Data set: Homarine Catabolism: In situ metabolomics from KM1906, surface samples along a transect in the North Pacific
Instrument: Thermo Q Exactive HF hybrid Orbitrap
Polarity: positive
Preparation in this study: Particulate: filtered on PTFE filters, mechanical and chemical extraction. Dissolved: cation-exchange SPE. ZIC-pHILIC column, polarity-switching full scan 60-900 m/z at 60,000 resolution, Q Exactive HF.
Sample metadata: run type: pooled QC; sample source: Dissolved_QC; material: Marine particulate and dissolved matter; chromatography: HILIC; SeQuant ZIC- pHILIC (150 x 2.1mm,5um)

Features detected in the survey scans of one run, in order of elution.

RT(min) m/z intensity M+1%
21.35 153.077 2.4e4 -
21.35 224.100 2.1e4 -
21.36 218.937 8.9e4 -
21.36 173.081 2.4e4 -
21.36 314.147 2.2e4 -
21.36 477.869 2.1e4 -
21.36 323.910 2.1e4 -
21.36 137.096 1.8e4 -
21.38 60.058 4.1e4 -
21.38 250.051 3.1e4 -
21.38 93.070 2.3e4 -
21.38 500.891 2.1e4 -
21.38 109.076 1.8e4 -
21.39 338.870 3.4e4 -
21.39 90.056 2.2e4 -
21.39 164.930 2.1e4 -
21.39 195.138 2.0e4 -
21.41 234.918 7.6e4 -
21.41 375.938 7.4e4 -
21.41 412.889 3.6e4 -
21.41 103.087 2.5e4 -
21.41 277.098 2.0e4 -
21.41 100.025 1.9e4 -
21.41 100.087 1.9e4 -
21.42 142.939 2.8e4 -
21.42 344.892 2.4e4 -
21.42 536.864 2.3e4 -
21.42 316.189 2.2e4 -
21.42 660.816 1.9e4 -
21.44 351.938 7.0e4 -
21.44 356.881 6.2e4 -
21.44 195.088 2.2e4 -
21.44 98.061 1.9e4 -
21.45 256.984 2.1e4 -
21.47 374.904 4.7e4 -
21.47 202.922 3.6e4 -
21.47 191.164 2.7e4 -
21.47 175.054 1.9e4 -
21.49 233.968 2.4e4 -
21.49 129.091 2.3e4 -
21.50 159.077 2.2e4 -
21.50 271.227 1.8e4 -
21.52 378.902 4.9e4 -
21.52 365.106 2.5e4 -
21.55 131.118 2.2e4 -
21.56 143.154 1.8e4 -
21.58 496.871 2.3e4 -
21.59 60.058 4.3e4 -
21.61 556.842 2.1e4 -
21.61 158.165 1.9e4 -
21.63 132.965 3.4e4 -
21.67 122.007 2.2e4 -
21.67 319.939 2.0e4 -
21.67 118.050 1.9e4 -
21.69 224.945 1.9e4 -
21.69 620.782 1.9e4 -
21.70 130.967 6.4e4 -
21.70 502.882 1.8e4 -
21.72 96.958 3.9e4 -
21.72 102.014 2.4e4 -
21.72 536.864 2.0e4 -
21.72 213.073 1.9e4 -
21.74 180.045 2.4e4 -
21.74 129.957 1.9e4 -
21.75 159.077 2.2e4 -
21.75 124.040 2.0e4 -
21.75 421.873 1.9e4 -
21.75 172.116 1.9e4 -
21.78 197.017 4.5e4 -
21.78 117.066 1.8e4 -
21.80 119.040 6.0e4 -
21.80 164.067 5.0e4 -
21.81 142.948 3.1e4 -
21.81 116.002 2.3e4 -
21.81 239.128 1.8e4 -
21.83 252.109 2.2e4 -
21.83 251.991 2.0e4 -
21.83 149.014 1.9e4 -
21.85 401.887 6.7e4 -
21.85 346.982 3.1e4 -
21.85 294.155 2.3e4 -
21.85 290.906 2.0e4 -
21.85 424.264 1.9e4 -
21.85 105.070 1.8e4 -
21.86 137.984 3.0e4 -
21.86 312.987 2.1e4 -
21.88 221.017 2.9e4 -
21.89 235.061 2.0e4 -
21.91 198.001 6.3e4 -
21.91 85.052 4.9e4 -
21.91 78.956 3.1e4 -
21.91 125.038 1.9e4 -
21.92 168.946 8.8e4 -
21.92 277.098 2.4e4 -
21.94 304.900 5.0e4 -
21.94 311.945 4.2e4 -
21.94 60.058 3.9e4 -
21.94 139.050 2.1e4 -
21.94 83.086 1.9e4 -
21.94 275.931 1.8e4 -
